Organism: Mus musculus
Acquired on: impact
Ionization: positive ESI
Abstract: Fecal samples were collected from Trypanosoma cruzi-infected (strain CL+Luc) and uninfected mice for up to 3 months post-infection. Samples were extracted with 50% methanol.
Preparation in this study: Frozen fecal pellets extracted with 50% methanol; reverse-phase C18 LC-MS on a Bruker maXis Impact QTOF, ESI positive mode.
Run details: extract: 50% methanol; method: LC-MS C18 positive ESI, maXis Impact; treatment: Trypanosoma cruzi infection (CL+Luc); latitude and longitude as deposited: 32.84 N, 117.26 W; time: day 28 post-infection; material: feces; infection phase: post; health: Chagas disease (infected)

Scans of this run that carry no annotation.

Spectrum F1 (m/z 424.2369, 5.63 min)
* 84.085=14
* 86.101=3
* 91.059=4
* 103.058=8
* 105.074=7
* 120.085=100
* 121.088=10
* 130.069=16
* 131.052=6
* 148.079=50
* 149.083=5
* 166.091=7
* 186.131=53
* 187.134=8
* 188.146=8
* 203.156=3
* 214.125=10
* 222.131=21
* 223.133=4
* 231.152=87
* 232.156=14
* 268.136=11
* 277.157=52
* 278.161=11
* 333.198=34
* 334.201=9
* 379.204=25
* 380.209=7

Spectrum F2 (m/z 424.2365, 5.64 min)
* 84.086=13
* 86.101=5
* 91.059=4
* 103.058=8
* 105.074=6
* 120.085=89
* 121.088=10
* 130.069=14
* 131.052=6
* 148.080=35
* 149.085=4
* 166.090=6
* 186.131=55
* 187.135=9
* 188.146=6
* 214.126=6
* 222.131=19
* 223.132=3
* 229.138=4
* 231.153=100
* 232.155=14
* 268.137=9
* 277.157=33
* 278.161=4
* 333.198=23
* 334.202=6
* 379.205=18
* 380.208=6

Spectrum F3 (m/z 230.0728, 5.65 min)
* 115.058=8
* 129.072=3
* 130.033=16
* 130.071=7
* 140.054=5
* 143.053=6
* 147.031=4
* 154.069=4
* 156.085=9
* 158.064=33
* 159.032=6
* 159.068=5
* 168.046=4
* 169.055=36
* 170.061=13
* 174.040=21
* 175.024=4
* 182.064=4
* 184.025=6
* 184.079=4
* 186.043=6
* 196.079=3
* 197.087=10
* 202.035=100
* 202.072=13
* 203.039=9
* 204.031=4
* 215.043=13

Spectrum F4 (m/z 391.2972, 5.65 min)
* 95.090=18
* 105.074=16
* 107.089=19
* 119.089=20
* 121.106=27
* 133.106=23
* 135.121=17
* 145.106=28
* 147.121=46
* 149.135=19
* 159.120=52
* 161.136=32
* 173.136=18
* 175.152=17
* 185.136=17
* 187.152=21
* 199.151=31
* 201.167=38
* 213.167=24
* 215.183=38
* 229.163=16
* 309.260=37
* 327.270=67
* 337.255=41
* 353.250=23
* 355.266=100
* 356.270=23
* 373.275=31

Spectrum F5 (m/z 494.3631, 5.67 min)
* 85.033=53
* 86.037=3
* 95.089=3
* 123.048=100
* 124.051=9
* 137.063=6
* 144.106=16
* 145.108=2
* 147.048=3
* 149.065=6
* 149.100=4
* 151.080=3
* 163.079=5
* 165.094=3
* 189.131=2
* 305.250=25
* 306.253=6
* 333.245=100
* 334.249=29
* 335.253=3
* 351.254=3
* 371.262=3
* 399.259=3
* 435.276=23
* 436.280=9

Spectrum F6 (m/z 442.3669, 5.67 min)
* 81.075=4
* 83.091=6
* 85.033=100
* 86.037=3
* 95.090=8
* 97.105=5
* 107.090=4
* 109.105=7
* 121.104=5
* 123.122=5
* 125.100=3
* 133.106=4
* 135.120=4
* 144.106=24
* 145.109=3
* 147.121=5
* 149.100=7
* 149.136=6
* 151.116=3
* 157.054=3
* 161.136=3
* 163.153=3
* 175.152=3
* 189.131=3
* 245.229=3
* 255.163=3
* 263.239=5
* 365.271=4

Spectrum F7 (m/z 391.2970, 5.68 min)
* 105.074=17
* 107.090=15
* 119.090=15
* 121.105=11
* 131.090=15
* 133.106=26
* 135.120=24
* 145.104=21
* 147.121=25
* 149.136=11
* 157.106=11
* 159.121=57
* 161.136=24
* 173.136=11
* 195.142=11
* 199.152=23
* 201.168=11
* 213.168=21
* 215.183=15
* 309.260=12
* 327.272=12
* 335.241=14
* 337.254=18
* 353.252=20
* 355.266=100
* 356.267=13
* 371.262=12
* 373.276=21

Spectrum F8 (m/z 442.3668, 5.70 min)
* 81.075=3
* 83.090=4
* 85.033=100
* 86.036=4
* 93.075=3
* 95.090=8
* 97.105=4
* 107.090=3
* 109.106=6
* 119.090=3
* 121.105=5
* 123.121=4
* 133.104=4
* 135.120=3
* 137.135=2
* 144.105=23
* 145.106=2
* 147.121=4
* 149.100=12
* 149.136=3
* 151.115=3
* 161.137=4
* 175.151=3
* 189.130=4
* 245.230=3
* 263.239=5
* 365.273=4
* 369.279=4

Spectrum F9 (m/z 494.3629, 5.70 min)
* 85.033=42
* 86.037=3
* 95.088=3
* 109.106=6
* 123.048=88
* 124.054=5
* 133.106=5
* 137.063=3
* 144.106=18
* 145.104=3
* 149.062=4
* 149.100=21
* 150.105=3
* 151.080=5
* 159.119=3
* 163.078=6
* 165.093=8
* 177.096=4
* 189.131=12
* 305.251=21
* 306.256=7
* 333.245=100
* 334.248=22
* 335.248=4
* 351.252=3
* 435.275=17
* 436.279=5
* 492.330=5

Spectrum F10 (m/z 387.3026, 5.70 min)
* 105.074=21
* 107.090=19
* 109.105=18
* 115.080=19
* 119.090=26
* 121.105=23
* 131.089=18
* 133.105=42
* 135.121=42
* 145.105=34
* 147.121=63
* 149.136=23
* 157.105=22
* 159.120=83
* 161.136=58
* 171.121=21
* 173.136=31
* 175.152=22
* 177.131=23
* 185.137=25
* 199.152=40
* 213.167=36
* 227.182=17
* 254.206=18
* 337.254=32
* 355.265=17
* 369.282=100
* 370.286=26

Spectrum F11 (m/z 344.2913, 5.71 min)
* 81.075=3
* 83.054=2
* 83.089=2
* 85.033=100
* 86.037=5
* 93.074=5
* 95.090=8
* 97.106=2
* 107.090=5
* 121.106=6
* 131.086=2
* 133.105=5
* 135.118=3
* 137.136=4
* 139.115=3
* 144.106=14
* 145.106=3
* 149.136=5
* 159.122=2
* 163.122=2
* 163.150=3
* 165.025=9
* 166.023=4
* 177.130=4
* 183.177=5
* 261.222=2
* 279.231=3
* 285.207=14

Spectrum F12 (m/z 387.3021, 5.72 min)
* 93.074=22
* 105.074=28
* 107.089=27
* 109.106=21
* 119.089=36
* 121.104=28
* 131.089=22
* 133.105=53
* 135.120=44
* 143.089=19
* 145.105=36
* 147.121=71
* 149.136=21
* 157.105=25
* 159.120=100
* 161.136=64
* 163.115=26
* 171.121=25
* 173.136=46
* 175.152=20
* 177.131=24
* 185.135=23
* 199.151=36
* 213.166=45
* 227.182=19
* 337.254=29
* 369.279=84
* 370.284=27

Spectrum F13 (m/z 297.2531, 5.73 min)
* 67.059=17
* 79.059=19
* 81.075=77
* 83.090=14
* 91.059=26
* 93.074=41
* 95.090=100
* 97.105=16
* 105.073=12
* 107.089=40
* 109.105=53
* 111.084=11
* 119.090=19
* 121.104=40
* 123.121=24
* 131.088=18
* 133.105=33
* 135.120=42
* 137.099=14
* 139.114=13
* 145.103=25
* 147.121=23
* 149.137=22
* 159.122=19
* 161.137=20
* 173.136=26
* 261.224=33
* 279.233=42

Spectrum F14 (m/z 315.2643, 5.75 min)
* 67.060=18
* 79.059=18
* 81.075=72
* 83.090=12
* 91.059=15
* 93.074=38
* 95.090=100
* 97.069=11
* 97.105=9
* 105.074=21
* 107.090=43
* 109.105=77
* 119.089=20
* 121.105=55
* 123.121=31
* 131.089=18
* 133.105=30
* 135.120=43
* 139.115=11
* 145.105=17
* 147.121=27
* 149.136=20
* 155.110=21
* 159.121=15
* 161.136=23
* 173.127=10
* 261.224=28
* 279.235=30

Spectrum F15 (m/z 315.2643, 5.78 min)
* 67.059=17
* 69.077=14
* 79.059=22
* 81.075=71
* 83.090=17
* 91.059=21
* 93.074=39
* 95.090=100
* 97.069=12
* 97.106=13
* 105.074=18
* 107.089=37
* 109.105=63
* 119.090=25
* 121.105=44
* 123.121=30
* 131.090=11
* 133.105=26
* 135.120=38
* 145.105=15
* 147.121=25
* 149.137=19
* 151.115=10
* 161.137=25
* 163.152=10
* 173.133=11
* 261.224=24
* 279.235=14

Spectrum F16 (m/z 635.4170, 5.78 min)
* 131.073=7
* 419.108=3
* 563.378=100
* 564.381=30
* 565.385=5

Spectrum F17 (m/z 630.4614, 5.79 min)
* 103.080=14
* 117.094=8
* 131.074=100
* 132.077=9
* 175.136=6
* 189.116=12
* 247.159=3
* 279.238=3
* 299.263=2
* 305.200=3
* 419.107=2
* 563.378=19

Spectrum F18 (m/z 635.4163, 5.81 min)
* 131.073=6
* 419.109=3
* 563.378=100
* 564.382=33
* 565.384=5

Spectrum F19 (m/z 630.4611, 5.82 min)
* 103.080=17
* 117.096=6
* 131.074=100
* 132.077=8
* 175.135=6
* 189.116=11
* 247.156=4
* 305.197=3
* 563.378=20
* 613.417=3

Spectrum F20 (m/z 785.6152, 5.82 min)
* 135.120=4
* 137.136=5
* 147.121=5
* 243.215=6
* 261.223=7
* 293.250=83
* 294.254=16
* 309.260=39
* 310.263=11
* 315.232=99
* 316.235=14
* 333.242=53
* 334.246=11
* 337.255=14
* 338.258=6
* 339.270=15
* 340.272=5
* 355.266=81
* 356.269=23
* 357.281=100
* 358.284=27
* 373.275=99
* 374.279=38
* 375.290=11
* 391.286=51
* 392.289=15
* 413.268=23
* 414.272=6

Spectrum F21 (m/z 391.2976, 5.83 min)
* 107.090=11
* 109.105=8
* 119.089=10
* 121.105=9
* 133.105=10
* 135.121=7
* 145.105=56
* 147.121=18
* 149.136=24
* 159.121=16
* 161.136=13
* 173.136=7
* 185.135=8
* 187.151=8
* 199.151=23
* 201.167=17
* 213.167=20
* 215.182=20
* 227.146=8
* 227.182=12
* 245.157=8
* 309.261=100
* 310.264=21
* 319.245=8
* 337.255=22
* 355.266=53
* 356.269=13
* 373.277=7

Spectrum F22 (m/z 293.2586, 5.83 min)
* 67.060=19
* 79.060=12
* 81.075=81
* 91.059=9
* 93.074=25
* 95.090=100
* 96.093=6
* 105.074=12
* 107.090=18
* 109.106=45
* 110.109=5
* 119.090=7
* 121.105=23
* 123.121=16
* 131.090=22
* 133.105=10
* 135.121=23
* 137.101=5
* 137.137=6
* 145.105=14
* 147.121=6
* 149.098=5
* 149.135=11
* 151.114=7
* 159.120=12
* 163.115=5
* 173.136=10
* 187.152=6

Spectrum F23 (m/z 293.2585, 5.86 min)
* 67.059=29
* 79.059=23
* 81.075=92
* 91.057=8
* 93.074=30
* 95.090=100
* 96.093=9
* 105.050=6
* 105.073=9
* 107.089=29
* 109.106=52
* 117.073=6
* 119.089=14
* 121.105=23
* 123.121=15
* 131.089=20
* 133.103=14
* 135.121=24
* 137.135=8
* 145.106=14
* 147.120=9
* 149.136=13
* 151.151=6
* 159.120=15
* 163.116=8
* 173.135=11
* 177.166=6
* 187.153=6

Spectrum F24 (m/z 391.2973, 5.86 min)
* 81.075=8
* 95.090=9
* 105.074=9
* 107.090=11
* 109.105=8
* 119.089=11
* 121.104=11
* 133.104=11
* 145.105=56
* 147.121=14
* 149.136=25
* 159.120=12
* 161.137=10
* 173.136=8
* 187.151=11
* 199.151=19
* 201.167=14
* 213.167=19
* 215.182=25
* 227.181=10
* 245.156=9
* 309.260=100
* 310.264=18
* 319.246=8
* 327.274=10
* 337.256=19
* 355.265=49
* 356.270=8

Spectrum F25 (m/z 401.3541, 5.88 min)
* 81.075=22
* 95.090=34
* 107.091=34
* 109.106=44
* 119.089=23
* 121.104=54
* 123.121=21
* 127.115=22
* 133.104=45
* 135.121=71
* 145.105=25
* 147.121=71
* 149.137=38
* 159.120=44
* 161.136=71
* 163.151=23
* 175.151=41
* 177.166=20
* 187.150=28
* 189.166=34
* 201.167=59
* 203.182=38
* 215.183=27
* 229.197=27
* 297.262=26
* 365.322=23
* 383.332=100
* 384.336=28

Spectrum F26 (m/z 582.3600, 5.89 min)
* 128.054=2
* 146.064=100
* 147.067=11
* 174.058=55
* 175.061=7
* 192.069=66
* 193.071=5
* 337.256=3
* 355.266=7
* 356.269=2

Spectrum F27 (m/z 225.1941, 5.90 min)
* 81.077=35
* 91.060=38
* 99.049=100
* 107.090=53
* 111.046=37
* 113.063=45
* 137.101=35
* 139.080=36

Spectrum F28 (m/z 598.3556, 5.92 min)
* 146.064=44
* 147.067=3
* 162.059=98
* 163.061=10
* 190.053=63
* 191.057=8
* 199.152=2
* 208.064=100
* 209.066=13
* 213.166=3
* 227.183=3
* 245.157=5
* 247.172=3
* 319.245=3
* 337.254=5
* 355.266=81
* 356.270=21
* 357.271=2
* 373.275=3
* 462.271=5

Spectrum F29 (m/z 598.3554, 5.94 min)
* 146.064=9
* 162.059=100
* 163.062=11
* 190.053=58
* 191.056=7
* 208.064=93
* 209.067=12
* 245.156=5
* 247.173=3
* 337.255=4
* 355.266=62
* 356.269=17
* 462.269=3

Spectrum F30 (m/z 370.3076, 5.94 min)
* 81.074=7
* 85.033=100
* 93.075=9
* 95.090=10
* 105.074=12
* 107.090=11
* 109.106=6
* 121.106=18
* 131.088=9
* 133.104=15
* 135.119=10
* 144.106=20
* 145.106=13
* 147.121=14
* 159.120=18
* 173.140=5
* 185.136=10
* 193.057=10
* 199.150=8
* 213.168=10
* 227.180=5
* 254.209=5
* 255.213=5
* 261.189=9
* 311.227=10
* 337.254=8
* 355.263=65
* 356.269=7

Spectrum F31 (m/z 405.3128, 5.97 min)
* 95.089=25
* 105.074=30
* 107.089=24
* 115.080=15
* 121.105=21
* 126.025=15
* 131.089=18
* 133.105=46
* 135.121=30
* 145.105=37
* 147.121=45
* 149.135=16
* 157.105=21
* 159.120=100
* 161.137=32
* 173.136=28
* 175.152=15
* 177.131=21
* 185.135=17
* 199.151=35
* 209.158=15
* 213.168=28
* 279.233=28
* 337.257=22
* 355.265=19
* 369.281=100
* 370.283=20
* 387.290=23

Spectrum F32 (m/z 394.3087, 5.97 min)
* 79.057=8
* 85.033=100
* 91.058=10
* 93.075=15
* 95.090=12
* 107.089=16
* 109.105=12
* 119.088=8
* 121.105=16
* 123.118=5
* 131.089=11
* 133.106=6
* 135.084=10
* 135.122=13
* 137.138=7
* 144.106=22
* 145.105=14
* 147.122=9
* 149.098=8
* 157.054=17
* 161.137=7
* 173.133=6
* 189.164=8
* 191.183=12
* 199.152=6
* 211.098=6
* 215.183=10
* 233.190=7

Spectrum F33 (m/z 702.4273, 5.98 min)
* 116.075=3
* 229.156=5
* 287.179=10
* 297.161=3
* 315.176=3
* 333.182=100
* 334.185=20
* 335.191=2
* 361.181=2
* 367.249=2
* 402.237=4
* 446.266=6
* 474.262=12
* 475.264=4
* 587.343=6

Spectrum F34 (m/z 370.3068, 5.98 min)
* 85.033=100
* 86.035=4
* 93.074=8
* 95.090=7
* 105.075=6
* 107.089=8
* 109.104=7
* 119.091=8
* 121.105=9
* 123.121=4
* 131.089=6
* 133.107=4
* 135.122=11
* 144.105=19
* 145.104=11
* 147.120=10
* 149.136=7
* 157.103=5
* 159.122=14
* 191.182=11
* 199.152=9
* 209.195=8
* 268.268=13
* 269.268=5
* 311.223=20
* 351.304=6
* 355.266=39
* 368.252=7

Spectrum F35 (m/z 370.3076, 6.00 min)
* 85.033=100
* 93.076=4
* 95.089=9
* 107.091=5
* 109.104=6
* 121.106=14
* 123.122=6
* 128.074=4
* 133.104=12
* 135.121=12
* 144.106=23
* 145.100=4
* 149.134=4
* 157.054=4
* 159.121=7
* 173.137=4
* 191.182=7
* 199.153=6
* 209.192=6
* 213.167=7
* 268.267=5
* 282.027=5
* 311.224=11
* 350.306=5
* 351.312=13
* 355.267=24
* 367.240=4
* 368.249=13

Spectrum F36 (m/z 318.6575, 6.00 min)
* 95.091=10
* 107.089=14
* 109.105=6
* 119.090=12
* 121.106=10
* 133.104=21
* 135.119=8
* 145.104=12
* 147.121=6
* 157.105=6
* 159.119=9
* 160.123=6
* 185.136=6
* 192.037=8
* 199.154=10
* 203.999=6
* 210.049=17
* 220.032=18
* 228.058=13
* 238.043=23
* 239.183=7
* 246.010=27
* 254.036=12
* 256.052=32
* 264.019=28
* 282.032=100
* 283.033=13
* 300.044=9

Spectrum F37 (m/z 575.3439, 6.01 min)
* 86.101=2
* 116.074=8
* 124.116=6
* 158.100=10
* 172.119=13
* 206.102=10
* 208.064=2
* 229.157=13
* 230.161=3
* 271.184=100
* 272.186=14
* 273.193=3
* 299.178=48
* 300.182=10
* 319.186=27
* 320.191=9
* 347.180=8
* 355.265=2
* 412.261=14
* 413.266=4

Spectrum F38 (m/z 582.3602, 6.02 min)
* 146.064=100
* 147.067=10
* 162.059=5
* 174.058=55
* 175.061=7
* 190.052=3
* 192.069=63
* 193.072=7
* 208.065=3
* 337.255=3
* 355.265=11
* 356.269=3

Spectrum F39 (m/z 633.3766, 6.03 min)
* 81.073=14
* 85.033=39
* 91.059=12
* 93.075=11
* 115.079=17
* 117.097=33
* 130.090=37
* 131.077=21
* 133.104=14
* 144.105=30
* 145.108=16
* 157.104=13
* 161.136=10
* 164.041=22
* 173.137=12
* 175.136=13
* 201.165=10
* 211.153=11
* 274.114=16
* 279.233=11
* 335.230=10
* 337.242=13
* 411.259=23
* 412.260=17
* 462.324=11
* 536.235=16
* 563.377=100
* 564.382=45

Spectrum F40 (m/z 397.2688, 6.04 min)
* 81.075=44
* 85.034=83
* 93.075=40
* 95.090=35
* 105.072=38
* 107.090=40
* 109.069=72
* 109.106=74
* 121.104=46
* 123.050=47
* 123.119=44
* 131.090=48
* 145.105=96
* 147.122=64
* 157.106=42
* 161.135=46
* 163.152=52
* 187.150=36
* 199.154=49
* 218.124=37
* 227.186=38
* 241.198=46
* 253.202=59
* 271.209=41
* 315.236=73
* 335.199=51
* 379.305=100
* 395.300=60

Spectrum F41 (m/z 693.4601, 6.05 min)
* 131.073=9
* 305.214=14
* 323.223=8
* 367.248=5
* 621.420=100
* 622.425=34
* 623.426=6

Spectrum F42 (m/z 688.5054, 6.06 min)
* 103.079=12
* 117.095=8
* 131.074=100
* 132.078=7
* 175.135=7
* 176.139=2
* 189.116=15
* 233.178=2
* 247.158=6
* 305.202=2
* 621.417=18
* 671.462=2

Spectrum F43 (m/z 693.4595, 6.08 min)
* 131.074=9
* 305.216=8
* 323.223=5
* 621.419=100
* 622.423=32
* 623.420=6

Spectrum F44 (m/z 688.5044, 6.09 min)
* 99.085=2
* 103.079=13
* 117.095=10
* 131.074=100
* 132.078=9
* 175.136=9
* 189.116=17
* 233.175=2
* 247.155=6
* 301.159=2
* 305.197=3
* 335.224=2
* 621.417=20
* 686.410=2

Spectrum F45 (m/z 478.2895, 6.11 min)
* 81.077=4
* 91.060=4
* 105.074=4
* 109.105=4
* 123.120=3
* 124.116=27
* 130.068=3
* 135.120=3
* 147.121=3
* 149.099=11
* 151.078=6
* 152.084=3
* 158.100=55
* 159.106=9
* 161.137=3
* 172.118=13
* 188.141=3
* 189.128=4
* 206.104=22
* 271.183=100
* 272.185=19
* 283.205=6
* 299.176=10
* 300.182=3
* 319.185=7
* 431.250=4
* 449.258=11
* 467.276=3

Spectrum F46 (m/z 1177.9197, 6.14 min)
* 339.271=6
* 357.281=100
* 358.284=31
* 359.287=4
* 375.291=24
* 376.295=6
* 393.301=2
* 767.583=4
* 785.593=20
* 786.597=11
* 787.600=3

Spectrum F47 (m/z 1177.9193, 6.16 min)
* 339.270=5
* 357.280=100
* 358.284=25
* 359.287=3
* 375.291=19
* 376.294=5
* 767.581=3
* 785.592=13
* 786.595=7

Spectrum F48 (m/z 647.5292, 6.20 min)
* 95.091=6
* 109.106=5
* 121.104=3
* 123.121=4
* 135.120=3
* 137.136=2
* 151.152=2
* 161.136=4
* 175.153=2
* 209.156=2
* 223.172=5
* 243.214=7
* 261.223=18
* 262.227=4
* 279.234=100
* 280.237=20
* 297.245=26
* 298.248=5
* 315.257=4
* 357.279=4
* 358.287=3
* 449.262=3

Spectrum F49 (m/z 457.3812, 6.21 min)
* 95.090=34
* 104.111=59
* 107.090=34
* 109.106=37
* 119.089=45
* 121.104=43
* 127.116=52
* 133.105=34
* 135.121=55
* 145.106=39
* 147.121=62
* 149.100=54
* 149.138=40
* 159.121=49
* 161.136=75
* 171.119=31
* 173.135=52
* 175.151=42
* 184.076=60
* 185.136=100
* 187.152=72
* 189.130=34
* 191.146=46
* 201.167=69
* 239.181=35
* 421.347=61
* 439.359=46
* 454.332=33

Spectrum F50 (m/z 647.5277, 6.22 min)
* 95.090=6
* 109.105=6
* 121.105=3
* 123.120=6
* 133.105=3
* 135.120=5
* 137.136=4
* 147.119=3
* 149.135=2
* 155.111=2
* 161.137=3
* 165.132=3
* 179.146=3
* 181.123=2
* 187.151=2
* 195.144=2
* 223.173=2
* 243.215=6
* 261.223=23
* 262.227=5
* 279.234=100
* 280.237=22
* 297.245=35
* 298.249=6
* 315.254=4
* 357.281=2

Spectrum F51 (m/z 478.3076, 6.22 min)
* 81.076=2
* 93.074=2
* 95.089=3
* 107.091=2
* 109.105=4
* 121.107=4
* 132.104=3
* 133.103=2
* 135.120=5
* 147.120=4
* 149.099=42
* 149.137=2
* 150.101=4
* 159.120=3
* 161.136=4
* 173.133=2
* 175.115=10
* 177.169=3
* 184.077=2
* 189.129=20
* 191.108=3
* 203.145=4
* 306.281=100
* 307.284=25
* 339.269=9
* 397.275=4
* 431.249=4
* 449.262=5
